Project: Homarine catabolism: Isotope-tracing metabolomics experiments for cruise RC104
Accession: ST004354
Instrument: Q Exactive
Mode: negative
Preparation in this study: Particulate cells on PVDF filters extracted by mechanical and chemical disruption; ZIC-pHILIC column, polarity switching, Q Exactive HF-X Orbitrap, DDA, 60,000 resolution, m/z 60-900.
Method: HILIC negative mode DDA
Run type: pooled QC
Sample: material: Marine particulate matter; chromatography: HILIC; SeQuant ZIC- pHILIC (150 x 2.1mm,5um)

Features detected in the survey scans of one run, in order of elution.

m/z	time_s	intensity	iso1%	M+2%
166.927	680	5.4e4	-	-
243.098	680	5.2e4	-	-
228.904	680	3.3e4	-	-
151.950	680	2.5e4	-	-
65.997	680	1.6e4	-	-
294.069	680	1.6e4	-	-
132.952	680	1.4e4	-	-
209.948	681	5.7e4	-	-
152.947	681	5.7e4	-	-
292.072	681	4.7e4	-	-
171.831	681	4.3e4	-	-
242.079	681	3.2e4	-	-
210.938	681	2.6e4	-	-
190.942	681	1.6e4	-	-
214.081	683	9.5e4	-	-
136.862	683	7.4e4	-	-
201.801	683	4.2e4	-	-
172.831	683	4.2e4	-	-
208.940	683	2.8e4	-	-
212.019	683	2.4e4	-	-
94.963	683	2.2e4	-	-
284.267	683	2.0e4	-	-
138.859	683	1.8e4	-	-
224.918	683	1.7e4	-	-
212.132	684	2.7e4	-	-
248.973	684	1.7e4	-	-
177.077	684	1.4e4	-	-
318.096	686	8.5e4	-	-
171.005	686	8.3e4	-	-
61.017	686	7.2e4	-	-
256.095	686	2.7e4	-	-
197.021	686	2.5e4	-	-
136.957	686	1.9e4	-	-
79.956	686	1.7e4	-	-
101.023	687	5.2e4	-	-
71.013	687	3.9e4	-	-
163.986	687	3.1e4	-	-
173.045	687	2.8e4	-	-
154.086	687	1.8e4	-	-
143.034	687	1.7e4	-	-
84.950	687	1.7e4	-	-
140.918	687	1.6e4	-	-
239.140	687	1.5e4	-	-
237.002	687	1.3e4	-	-
331.114	688	4.7e4	-	-
116.927	688	3.7e4	-	-
152.970	688	2.1e4	-	-
129.054	688	1.8e4	-	-
280.104	688	1.7e4	-	-
157.061	688	1.6e4	-	-
235.953	688	1.6e4	-	-
172.957	689	7.6e4	-	-
85.028	689	4.7e4	-	-
98.973	689	3.9e4	-	-
82.953	689	3.5e4	-	-
80.010	689	2.6e4	-	-
150.937	689	2.5e4	-	-
145.013	689	1.4e4	-	-
192.950	689	1.3e4	-	-
95.975	691	8.1e4	-	-
150.958	691	3.9e4	-	-
211.279	691	3.8e4	-	-
175.060	691	2.0e4	-	-
125.898	691	2.0e4	-	-
77.968	691	1.6e4	-	-
194.969	692	1.4e4	-	-
61.003	692	1.2e4	-	-
96.983	693	4.1e4	-	-
199.170	693	1.5e4	-	-
287.125	693	1.3e4	-	-
212.025	695	1.4e4	-	-
191.055	695	1.2e4	-	-
61.017	696	4.9e4	-	-
211.278	696	3.9e4	-	-
267.072	696	2.1e4	-	-
238.948	696	1.8e4	-	-
157.997	696	1.7e4	-	-
136.862	698	3.3e4	-	-
61.998	698	2.7e4	-	-
157.000	698	1.7e4	-	-
136.978	698	1.7e4	-	-
185.041	698	1.6e4	-	-
138.913	698	1.2e4	-	-
270.065	699	2.3e4	-	-
116.006	699	1.9e4	-	-
135.981	700	3.7e4	-	-
114.900	700	2.2e4	-	-
228.069	700	1.8e4	-	-
200.953	700	1.3e4	-	-
193.972	701	1.9e4	-	-
127.050	701	1.9e4	-	-
168.014	701	1.5e4	-	-
195.050	701	1.5e4	-	-
146.071	701	1.3e4	-	-
258.944	703	1.8e4	-	-
212.025	703	1.7e4	-	-
216.077	703	1.3e4	-	-
212.017	704	3.7e4	-	-
92.049	704	3.2e4	-	-
215.082	704	2.4e4	-	-
156.938	704	1.9e4	-	-
230.967	704	1.7e4	-	-
141.000	705	7.5e4	-	-
148.112	705	4.2e4	-	-
212.130	705	3.5e4	-	-
97.039	705	2.2e4	-	-
90.008	705	1.8e4	-	-
300.924	705	1.8e4	-	-
61.115	706	8.9e4	-	-
61.017	706	8.5e4	-	-
212.874	706	4.7e4	-	-
61.025	706	1.3e4	-	-
135.035	706	1.2e4	-	-
211.279	707	4.7e4	-	-
263.911	707	1.6e4	-	-
316.901	707	1.5e4	-	-
61.016	708	4.5e4	-	-
61.036	708	4.0e4	-	-
250.922	708	1.7e4	-	-
241.923	708	1.4e4	-	-
154.946	708	1.2e4	-	-
208.941	708	1.2e4	-	-
131.045	710	3.4e4	-	-
102.987	710	1.5e4	-	-
122.032	710	1.2e4	-	-
61.017	711	8.3e4	-	-
142.962	711	2.4e4	-	-
212.123	711	1.5e4	-	-
145.051	712	7.5e4	-	-
82.028	712	7.3e4	-	-
65.013	712	6.5e4	-	-
163.062	712	5.1e4	-	-
94.963	712	5.0e4	-	-
68.013	712	4.9e4	-	-
148.051	712	4.8e4	-	-
110.035	712	4.1e4	-	-
124.050	712	4.1e4	-	-
100.039	712	2.3e4	-	-
114.018	712	2.2e4	-	-
96.008	712	1.7e4	-	-
102.018	712	1.4e4	-	-
157.011	712	1.3e4	-	-
188.055	714	1.5e4	-	-
180.957	716	2.4e4	-	-
346.055	716	2.0e4	-	-
93.016	716	1.9e4	-	-
61.004	716	1.3e4	-	-
341.109	717	9.6e4	-	-
155.999	717	5.7e4	-	-
267.072	717	1.3e4	-	-
90.932	718	2.4e4	-	-
215.993	718	2.3e4	-	-
136.862	720	2.0e4	-	-
254.028	720	1.9e4	-	-
215.045	720	1.5e4	-	-
221.154	720	1.2e4	-	-
212.131	721	3.5e4	-	-
61.998	721	2.2e4	-	-
144.014	721	2.2e4	-	-
212.026	721	1.6e4	-	-
342.112	721	1.6e4	-	-
84.950	721	1.4e4	-	-
101.059	724	5.3e4	-	-
149.055	724	4.4e4	-	-
189.077	724	2.0e4	-	-
107.065	724	1.2e4	-	-
61.115	725	8.3e4	-	-
61.017	725	5.1e4	-	-
211.279	725	4.2e4	-	-
212.123	725	1.8e4	-	-
192.039	725	1.8e4	-	-
103.052	725	1.8e4	-	-
187.028	725	1.7e4	-	-
143.034	725	1.3e4	-	-
105.044	726	8.8e4	-	-
122.035	726	7.9e4	-	-
131.035	726	7.8e4	-	-
133.051	726	7.2e4	-	-
68.013	726	7.1e4	-	-
107.024	726	7.0e4	-	-
150.066	726	6.8e4	-	-
121.051	726	6.7e4	-	-
159.067	726	5.6e4	-	-
124.050	726	5.6e4	-	-
97.039	726	5.2e4	-	-
111.055	726	5.1e4	-	-
104.034	726	5.1e4	-	-
157.051	726	4.9e4	-	-
138.066	726	4.8e4	-	-
149.046	726	4.8e4	-	-
171.067	726	4.8e4	-	-
147.066	726	4.1e4	-	-
121.039	726	4.0e4	-	-
96.055	726	4.0e4	-	-
93.008	726	3.9e4	-	-
111.019	726	3.8e4	-	-
108.019	726	3.8e4	-	-
186.078	726	3.7e4	-	-
177.077	726	3.5e4	-	-
90.008	726	3.2e4	-	-
150.052	726	3.0e4	-	-
144.056	726	3.0e4	-	-
152.045	726	2.6e4	-	-
133.039	726	2.4e4	-	-
110.043	726	2.2e4	-	-
172.062	726	2.1e4	-	-
138.030	726	2.1e4	-	-
160.051	726	2.1e4	-	-
139.050	726	2.0e4	-	-
161.082	726	1.8e4	-	-
173.082	726	1.7e4	-	-
123.019	726	1.4e4	-	-
117.019	726	1.4e4	-	-
98.035	726	1.4e4	-	-
134.048	726	1.3e4	-	-
150.058	727	3.3e4	-	-
151.055	727	3.0e4	-	-
113.023	727	2.8e4	-	-
407.095	727	1.7e4	-	-
206.162	727	1.4e4	-	-
166.028	727	1.4e4	-	-
120.019	727	1.3e4	-	-
244.016	729	4.7e4	-	-
226.018	729	2.5e4	-	-
259.994	729	2.5e4	-	-
106.068	729	1.7e4	-	-
246.013	729	1.5e4	-	-
158.955	729	1.4e4	-	-
191.042	729	1.3e4	-	-
61.036	730	4.9e4	-	-
272.054	730	3.4e4	-	-
284.009	730	2.3e4	-	-
211.786	730	1.6e4	-	-
168.027	731	5.5e4	-	-
503.161	731	3.6e4	-	-
235.121	731	1.9e4	-	-
103.058	731	1.6e4	-	-
117.091	731	1.6e4	-	-
202.003	733	6.2e4	-	-
188.023	733	3.0e4	-	-
136.862	733	1.9e4	-	-
181.013	734	2.9e4	-	-
302.006	734	1.9e4	-	-
125.899	735	2.5e4	-	-
221.154	735	1.2e4	-	-
339.024	736	3.2e4	-	-
199.170	736	1.6e4	-	-
61.017	737	6.0e4	-	-
131.034	737	4.2e4	-	-
160.060	737	2.3e4	-	-
519.156	739	2.0e4	-	-
75.007	740	6.6e4	-	-
212.018	740	3.6e4	-	-
159.029	740	1.9e4	-	-
65.013	741	6.9e4	-	-
68.013	741	5.0e4	-	-
108.019	741	3.7e4	-	-
66.008	741	2.1e4	-	-
187.062	741	1.6e4	-	-
166.061	741	1.4e4	-	-
319.059	741	1.3e4	-	-
211.911	743	4.0e4	-	-
211.278	743	3.7e4	-	-
131.081	743	2.9e4	-	-
135.055	743	1.8e4	-	-
160.948	743	1.3e4	-	-
182.058	744	3.6e4	-	-
174.087	744	3.0e4	-	-
157.997	744	1.3e4	-	-
61.000	745	9.4e4	-	-
161.044	745	3.8e4	-	-
121.003	745	1.5e4	-	-
145.051	749	7.6e4	-	-
212.132	749	3.4e4	-	-
239.140	749	1.3e4	-	-
92.974	750	1.9e4	-	-
326.875	750	1.2e4	-	-
212.027	751	1.7e4	-	-
206.162	751	1.2e4	-	-
244.059	753	4.3e4	-	-
157.000	753	1.5e4	-	-
138.913	753	1.4e4	-	-
182.058	754	3.2e4	-	-
193.071	755	4.8e4	-	-
129.091	757	2.5e4	-	-
61.036	759	3.3e4	-	-
78.958	759	2.6e4	-	-
136.862	759	1.6e4	-	-
241.923	759	1.3e4	-	-
271.900	759	1.2e4	-	-
134.959	760	4.1e4	-	-
134.046	760	1.5e4	-	-
96.976	762	5.4e4	-	-
172.009	762	4.2e4	-	-
116.019	762	1.8e4	-	-
121.051	763	6.5e4	-	-
665.214	763	2.4e4	-	-
115.050	763	1.5e4	-	-
61.115	764	7.4e4	-	-
211.279	764	4.5e4	-	-
146.096	764	2.1e4	-	-
205.960	764	1.9e4	-	-
119.060	764	1.6e4	-	-
141.000	765	7.1e4	-	-
94.963	765	5.2e4	-	-
115.006	765	1.6e4	-	-
248.965	765	1.2e4	-	-
210.986	765	1.2e4	-	-
89.013	765	1.2e4	-	-
131.035	767	7.1e4	-	-
107.043	767	7.0e4	-	-
163.062	767	6.7e4	-	-
133.051	767	6.3e4	-	-
171.067	767	6.3e4	-	-
211.911	767	4.0e4	-	-
186.078	767	3.9e4	-	-
121.039	767	3.7e4	-	-
212.236	767	3.5e4	-	-
198.078	767	2.5e4	-	-
133.040	767	2.3e4	-	-
160.051	767	2.2e4	-	-
190.073	767	2.2e4	-	-
173.046	767	2.0e4	-	-
230.000	767	1.8e4	-	-
133.059	767	1.7e4	-	-
120.019	767	1.7e4	-	-
135.030	767	1.6e4	-	-
107.037	767	1.6e4	-	-
185.082	767	1.5e4	-	-
178.061	767	1.4e4	-	-
140.045	767	1.4e4	-	-
135.066	767	1.2e4	-	-
146.071	768	2.7e4	-	-
100.945	768	1.4e4	-	-
157.011	769	1.5e4	-	-
264.910	769	1.4e4	-	-
101.023	770	4.6e4	-	-
129.018	770	2.0e4	-	-
172.062	770	1.6e4	-	-
151.061	770	1.3e4	-	-
125.034	772	2.8e4	-	-
61.998	772	2.6e4	-	-
111.019	772	2.4e4	-	-
212.362	772	1.2e4	-	-
145.051	773	8.3e4	-	-
147.029	773	8.2e4	-	-
61.115	773	2.5e4	-	-
92.032	773	1.2e4	-	-
167.996	774	5.4e4	-	-
606.074	774	1.5e4	-	-
415.145	776	8.8e4	20	-
212.876	776	2.3e4	-	-
96.976	777	5.7e4	-	-
134.865	777	1.4e4	-	-
212.094	778	8.6e4	-	-
160.953	778	1.8e4	-	-
399.046	778	1.8e4	-	-
194.969	778	1.5e4	-	-
148.050	779	7.7e4	-	-
61.115	779	7.4e4	-	-
131.035	779	6.0e4	-	-
118.040	779	4.7e4	-	-
174.940	779	4.5e4	-	-
94.963	779	4.2e4	-	-
212.017	779	3.5e4	-	-
149.046	779	3.0e4	-	-
141.965	779	2.6e4	-	-
323.028	779	1.7e4	-	-
161.082	779	1.2e4	-	-
134.035	780	7.7e4	-	-
136.050	780	7.7e4	-	-
130.040	780	6.9e4	-	-
65.013	780	6.5e4	-	-
157.051	780	5.6e4	-	-
122.035	780	5.5e4	-	-
110.035	780	5.2e4	-	-
98.023	780	4.4e4	-	-
99.019	780	4.0e4	-	-
138.066	780	2.9e4	-	-
137.034	780	2.9e4	-	-
173.977	780	2.8e4	-	-
108.055	780	2.6e4	-	-
146.035	780	2.0e4	-	-
119.024	780	2.0e4	-	-
134.071	780	1.9e4	-	-
205.035	780	1.6e4	-	-
110.023	780	1.6e4	-	-
177.039	780	1.4e4	-	-
275.125	782	1.5e4	-	-
254.912	782	1.3e4	-	-
167.996	783	5.8e4	-	-
180.957	783	3.8e4	-	-
208.949	783	3.6e4	-	-
114.985	783	1.2e4	-	-
421.075	784	2.4e4	-	-
122.966	784	1.5e4	-	-
288.958	784	1.4e4	-	-
94.963	785	3.7e4	-	-
198.955	787	3.5e4	-	-
61.002	787	2.2e4	-	-
